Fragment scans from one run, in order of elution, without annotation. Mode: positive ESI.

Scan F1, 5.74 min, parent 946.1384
86.099 <0.184>, 120.083 <0.565>, 136.079 <0.305>, 169.137 <0.226>, 187.148 <1.000>, 211.148 <0.129>, 215.143 <0.280>, 231.174 <0.130>, 278.156 <0.200>, 395.238 <0.128>

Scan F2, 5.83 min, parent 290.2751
88.078 <0.136>, 118.088 <0.111>, 122.083 <0.033>, 242.253 <1.000>, 243.256 <0.138>, 272.263 <0.079>, 290.274 <0.394>

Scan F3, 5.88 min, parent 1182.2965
120.084 <0.590>, 183.153 <0.352>, 187.147 <1.000>, 215.143 <0.546>, 231.178 <0.334>, 395.237 <0.311>, 615.881 <0.301>, 730.969 <0.472>, 1014.219 <0.359>, 1151.718 <0.421>

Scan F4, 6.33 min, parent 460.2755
83.053 <0.054>, 107.088 <0.152>, 119.087 <1.000>, 120.093 <0.116>, 129.058 <0.051>, 133.065 <0.075>, 135.083 <0.799>, 136.086 <0.087>, 281.144 <0.054>, 415.218 <0.100>

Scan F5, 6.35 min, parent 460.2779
107.087 <0.085>, 119.088 <1.000>, 120.092 <0.110>, 129.057 <0.073>, 133.067 <0.044>, 135.082 <0.606>, 136.085 <0.043>, 147.067 <0.056>, 281.143 <0.079>, 415.216 <0.092>

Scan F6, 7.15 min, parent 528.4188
89.063 <0.836>, 133.088 <1.000>, 177.114 <0.546>, 273.243 <0.224>, 371.230 <0.366>

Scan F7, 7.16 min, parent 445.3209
105.072 <0.032>, 120.083 <0.117>, 166.089 <0.068>, 445.320 <1.000>

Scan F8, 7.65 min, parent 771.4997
771.496 <1.000>

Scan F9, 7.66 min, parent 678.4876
89.062 <0.226>, 133.087 <0.535>, 165.093 <0.243>, 177.113 <0.617>, 247.211 <0.712>, 248.215 <0.155>, 291.236 <1.000>, 317.261 <0.157>, 661.466 <0.523>, 678.492 <0.567>

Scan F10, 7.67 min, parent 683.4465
200.102 <0.008>, 597.337 <0.008>, 683.443 <1.000>

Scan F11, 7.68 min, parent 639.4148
184.076 <0.013>, 639.419 <1.000>

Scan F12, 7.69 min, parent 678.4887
121.064 <0.361>, 133.088 <0.843>, 177.118 <0.296>, 247.212 <0.639>, 291.236 <1.000>, 661.462 <0.432>, 678.488 <0.500>

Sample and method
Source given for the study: food metagenome
Instrument: maXis
Preparation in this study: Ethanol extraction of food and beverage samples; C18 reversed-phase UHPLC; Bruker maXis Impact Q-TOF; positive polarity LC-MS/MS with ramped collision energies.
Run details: extract: ethanol; method: C18 RP-UHPLC, Bruker maXis Impact Q-TOF, positive mode LC-MS/MS; material: food and beverage
Project: Global Foodomics dataset 3500
